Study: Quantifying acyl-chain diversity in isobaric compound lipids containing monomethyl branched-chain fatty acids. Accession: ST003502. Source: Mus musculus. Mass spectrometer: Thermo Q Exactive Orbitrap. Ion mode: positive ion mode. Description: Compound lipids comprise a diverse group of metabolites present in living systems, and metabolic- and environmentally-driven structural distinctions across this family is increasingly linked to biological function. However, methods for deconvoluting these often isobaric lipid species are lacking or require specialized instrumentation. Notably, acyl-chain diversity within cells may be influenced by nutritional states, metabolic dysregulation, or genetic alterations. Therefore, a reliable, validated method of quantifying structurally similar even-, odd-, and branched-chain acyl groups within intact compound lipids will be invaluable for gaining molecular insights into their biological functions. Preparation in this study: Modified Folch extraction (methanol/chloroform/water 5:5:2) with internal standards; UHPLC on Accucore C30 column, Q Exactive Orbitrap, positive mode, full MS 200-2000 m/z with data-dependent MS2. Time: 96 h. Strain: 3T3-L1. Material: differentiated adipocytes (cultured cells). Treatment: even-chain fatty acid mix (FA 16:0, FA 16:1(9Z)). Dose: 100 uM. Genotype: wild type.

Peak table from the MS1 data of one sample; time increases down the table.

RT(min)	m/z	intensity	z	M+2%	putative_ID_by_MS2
1.03	413.2659	8.1e6	1	3
1.03	429.2401	2.6e6	1	-
2.64	348.3250	3.2e6	1	-	C23H42NO+
2.74	359.2025	7.9e6	1	-	C14H27N6O5+
2.75	283.1504	3.8e6	1	-
2.79	442.3362	3.4e6	1	-
2.81	373.2183	2.7e6	1	-
2.82	500.3780	5.5e6	1	5
2.82	436.3411	3.2e6	-	-
2.87	279.0926	4.4e7	1	2
2.87	380.2127	6.4e6	1	3
2.87	366.1971	4.6e6	1	-
2.90	477.3789	8.3e6	1	5
2.90	463.3631	3.8e6	1	4
2.90	376.2584	3.0e6	1	-
3.88	332.3305	4.6e6	1	3	C23H42N [M]+
4.26	494.3236	4.7e6	1	-
6.39	283.2239	3.4e6	-	-
8.23	682.3621	4.0e6	-	-
8.95	360.3095	1.8e7	1	-
8.95	337.2338	7.2e6	-	-
8.98	315.2521	3.1e7	1	2	Dibutyl sebacate, C18H34O4 [M+H]+
8.98	259.1896	6.0e6	-	-
9.02	358.3670	8.1e6	-	-	C22H48NO2+
14.63	803.5412	5.9e6	1	17
15.34	436.3409	2.7e7	-	-
15.47	437.3441	7.8e6	1	-
15.48	429.2391	3.7e6	-	-
15.59	803.5414	7.5e6	1	15
15.65	392.2861	1.5e7	-	-
15.70	391.2834	5.7e7	-	-
15.70	279.1584	7.5e6	1	-
15.70	414.2683	7.0e6	-	-
15.81	413.2651	2.5e7	-	-
16.64	450.3566	3.9e6	1	-	C27H48NO4+
16.71	478.3880	4.6e6	1	6	C29H52NO4+
16.71	464.3724	4.5e6	-	-	C28H50NO4+
17.60	778.5366	2.7e6	1	15	PC 36:6, C44H76NO8P [M+H]+
17.84	492.4036	3.9e6	-	-	C30H54NO4+
17.88	447.3459	4.2e6	-	-
18.06	804.5503	3.3e6	-	-
18.13	704.5216	8.8e6	1	10	PC 30:1, C38H74NO8P [M+H]+
18.20	701.5582	1.2e7	1	10	SM 34:2;O2, C39H77N2O6P [M+H]+
18.20	723.5404	3.7e6	1	12	C39H77N2NaO6P+
18.24	730.5370	1.7e8	1	11	C40H77NO8P+
18.24	752.5182	2.0e7	1	12	C40H76NO8P [M+Na]+
18.31	780.5523	1.2e7	1	13	C44H78NO8P [M+H]+
18.32	762.5054	4.3e6	1	13	C43H73NO8P+
18.50	756.5527	7.7e6	1	12	PC 34:3, C42H78NO8P [M+H]+
18.53	710.4720	3.6e6	1	10
18.54	688.4903	1.8e7	1	9
18.57	692.5213	3.3e6	1	10	PC 29:0, C37H74NO8P [M+H]+
18.59	689.5579	1.1e7	1	10
18.59	738.5057	8.1e6	1	-	C41H73NO8P+
18.61	802.5344	3.7e6	1	-	C44H78NO8P [M+Na]+
18.62	780.5524	2.4e7	1	13	PC 36:5, C44H78NO8P [M+H]+
18.64	806.5679	6.1e6	1	15	C46H81NO8P+
18.64	730.5367	4.4e6	-	-	PC 32:2, C40H76NO8P [M+H]+
18.66	599.5023	3.1e6	1	8
18.67	718.5371	7.7e7	1	11
18.67	740.5185	9.7e6	1	11
18.70	625.5179	2.6e6	1	11	C41H69O4+
18.73	768.5520	7.0e6	1	14
18.75	719.5677	3.5e6	1	12	C39H79N2O7P [M+H]+
18.76	744.5526	5.6e7	1	12	C41H78NO8P [M+H]+
18.76	766.5341	7.7e6	1	-	C41H78NO8P [M+Na]+
18.89	738.5059	5.8e6	1	-	PE 36:5, C41H72NO8P [M+H]+
18.93	764.5215	3.1e6	1	-	C43H75NO8P+
18.98	806.5683	1.7e7	1	16	PC 38:6, C46H80NO8P [M+H]+
18.98	828.5503	3.2e6	1	15
19.01	756.5526	8.4e6	1	-
19.02	832.5839	3.5e6	1	17	PC 40:7, C48H82NO8P [M+H]+
19.03	702.5060	6.9e6	1	10
19.06	728.5184	3.8e6	1	10
19.08	706.5365	3.3e7	1	10	PC 30:0, C38H76NO8P [M+H]+
19.08	764.5567	5.4e6	1	-	PC O-36:6, C44H78NO7P [M+H]+
19.10	725.5552	1.8e7	1	10
19.12	703.5735	1.6e8	1	10
19.12	794.5676	5.1e6	1	-	C45H81NO8P+
19.15	1435.1192	6.0e6	1	41
19.17	732.5525	8.2e8	1	12
19.17	1464.0978	2.5e7	1	42
19.17	754.5339	1.5e7	1	11
19.19	1490.1137	1.2e7	1	46
19.20	1514.1126	4.3e6	1	103
19.22	758.5676	2.6e8	1	12	C42H81NO8P+
19.23	782.5674	9.6e7	1	13
19.23	764.5203	1.6e7	1	15	C43H75NO8P+
19.23	781.5534	3.1e6	-	-
19.23	1540.1288	3.0e6	1	47
19.24	808.5834	2.8e7	1	16
19.27	780.5498	6.8e6	-	-	C42H80NO8P [M+Na]+
19.27	790.5365	5.7e6	1	17	C45H77NO8P+
19.27	804.5495	2.6e6	1	-
19.29	729.5898	7.5e6	1	13	SM 36:2;O2, C41H81N2O6P [M+H]+
19.36	722.5110	1.6e7	1	11	C41H73NO7P+
19.36	752.5213	2.8e6	1	-
19.38	748.5265	5.4e6	1	11	C43H75NO7P+
19.40	700.5710	6.2e6	1	11	HexCer 34:1;O2, C40H77NO8 [M+H]+
19.40	682.5604	3.2e6	1	12
19.40	723.5561	2.8e6	1	-
19.42	790.5726	4.5e6	1	11	PC O-38:7, C46H80NO7P [M+H]+
19.43	690.5057	3.1e7	1	9
19.43	784.5835	1.7e7	1	12
19.45	770.5678	1.2e7	1	-	C43H80NO8P [M+H]+
19.45	436.3412	1.2e7	1	-
19.45	820.5836	5.4e6	1	17	C47H83NO8P+
19.46	796.5835	4.3e6	1	15	C45H83NO8P+
19.48	716.5215	2.5e7	1	10	PE 34:2, C39H74NO8P [M+H]+
19.48	740.5215	2.4e7	1	-	C41H75NO8P+
19.48	710.5111	2.6e6	1	10	C40H73NO7P+
19.49	705.5895	1.7e7	1	11	SM 34:0;O2, C39H81N2O6P [M+H]+
19.50	766.5368	1.5e7	1	-	C43H77NO8P+
19.53	720.5528	7.2e7	1	11	C39H79NO8P+
19.53	742.5325	5.9e6	1	11
19.56	753.6117	3.0e6	1	11
19.58	808.5836	2.3e7	1	22
19.58	627.5336	7.2e6	1	14
19.59	577.5178	3.3e6	1	9	C37H69O4+
19.61	717.5895	9.7e6	1	11	SM 35:1;O2, C40H81N2O6P [M+H]+
19.62	1492.1301	5.6e6	1	40
19.63	746.5684	2.6e8	1	12
19.63	772.5833	5.8e7	1	14	C43H82NO8P [M+H]+
19.63	768.5496	1.3e7	1	-
19.65	766.5727	2.4e7	1	10	PC O-36:5, C44H80NO7P [M+H]+
19.65	716.5574	2.0e7	1	-	PC O-32:2, C40H78NO7P [M+H]+
19.68	796.5832	1.5e7	1	-	C45H83NO8P+
19.68	742.5740	3.5e6	1	-	PC O-34:3, C42H80NO7P [M+H]+
19.69	748.5262	2.2e7	1	12
19.69	792.5883	1.0e7	1	-	PC O-38:6, C46H82NO7P [M+H]+
19.69	778.5361	4.9e6	1	-	C44H77NO8P+
19.75	413.2653	6.9e6	-	-
19.78	774.5415	7.7e6	1	-	C45H77NO7P+
19.78	698.5108	4.3e6	1	11	C39H73NO7P+
19.79	718.5731	1.5e7	1	11	PC O-32:1, C40H80NO7P [M+H]+
19.79	744.5876	4.9e6	1	-
19.81	734.5684	9.0e6	-	-
19.81	742.5372	3.4e6	1	12
19.81	406.2520	3.1e6	1	7
19.82	766.5370	3.2e7	1	-	C43H77NO8P+
19.82	794.6041	9.7e6	1	12	C46H84NO7P [M+H]+
19.82	768.5882	9.7e6	1	13
19.82	742.5735	5.3e6	1	-
19.82	550.6276	3.0e6	1	10
19.82	788.5179	2.7e6	1	12	C43H76NNaO8P+
19.83	784.5835	7.9e7	1	-
19.83	810.5992	2.6e7	1	15	C46H84NO8P [M+H]+
19.83	772.5834	2.6e7	1	13	C43H82NO8P [M+H]+
19.83	806.5656	9.5e6	1	13
19.83	680.4790	8.6e6	1	12
19.83	794.5651	3.3e6	1	-
19.83	832.5812	3.1e6	1	-
19.85	663.4526	1.3e8	1	11
19.85	764.5727	1.2e8	1	15
19.85	750.5563	8.9e7	1	15
19.85	708.5105	1.4e7	1	13
19.85	736.5420	1.4e7	1	15
19.85	722.5272	4.1e6	1	-
19.85	685.4343	3.1e6	1	10
19.86	704.5212	3.6e7	1	11	PE 33:1, C38H74NO8P [M+H]+
19.86	730.5370	1.3e7	1	15	C40H77NO8P+
19.88	834.5992	2.3e7	1	17	C48H85NO8P+
19.89	754.5369	1.7e7	1	-	C42H77NO8P+
19.91	724.5266	5.5e7	1	12	C41H75NO7P+
19.92	674.5106	1.6e7	1	10
19.93	700.5265	6.3e6	1	10	C39H75NO7P+
19.95	756.5488	4.3e6	1	-
19.95	752.5478	3.3e6	-	-
19.96	734.5683	1.3e8	1	11
19.98	1494.1450	3.2e6	1	46
19.99	704.5575	4.8e6	1	-	PC O-31:1, C39H78NO7P [M+H]+
20.02	786.5989	1.2e8	1	13	C44H85NO8P+
20.02	808.5806	4.5e6	1	-
20.04	582.5080	1.4e7	1	9	DG 32:2, C35H64O5 [M+NH4]+
20.04	1546.1766	5.5e6	1	47
20.04	311.2572	5.2e6	1	-
20.04	547.4709	4.7e6	1	10
20.04	798.5981	2.6e6	-	-	C45H85NO8P+
20.05	731.6049	2.6e7	1	13	SM 36:1;O2, C41H83N2O6P [M+H]+
20.05	782.5653	1.8e7	1	-	C42H82NNaO8P+
20.05	730.5734	3.3e6	1	-
20.07	760.5839	5.8e8	1	13	C42H82NO8P [M+H]+
20.07	1520.1607	1.5e7	1	50
20.08	1570.1764	2.8e6	1	55
20.09	810.5989	5.6e7	1	15	C46H84NO8P [M+H]+
20.09	742.5372	4.1e6	1	-	C41H77NO8P+
20.12	792.5520	1.1e7	1	15	PE 40:6, C45H78NO8P [M+H]+
20.12	836.6146	5.9e6	1	14
20.12	794.6270	3.9e6	1	-
20.12	832.5812	2.6e6	1	-
20.12	706.5727	2.6e6	1	12	PC O-31:0, C39H80NO7P [M+H]+
20.14	712.5262	2.6e6	1	11	C40H75NO7P+
20.17	520.5080	1.2e7	1	7	Cer 34:1;O2, C34H67NO3 [M+H-H2O]+
20.17	538.5186	6.6e6	1	9	Cer 34:1;O2, C34H67NO3 [M+H]+
20.17	560.5004	2.9e6	1	6
20.18	748.5842	5.2e6	1	-	PC 33:0, C41H82NO8P [M+H]+
20.21	757.6209	3.0e6	1	11	SM 38:2;O2, C43H85N2O6P [M+H]+
20.25	750.5441	3.6e6	1	-	C43H77NO7P+
20.27	744.5528	1.4e7	1	13
20.27	768.5878	7.9e6	1	-	PC O-36:4, C44H82NO7P [M+H]+
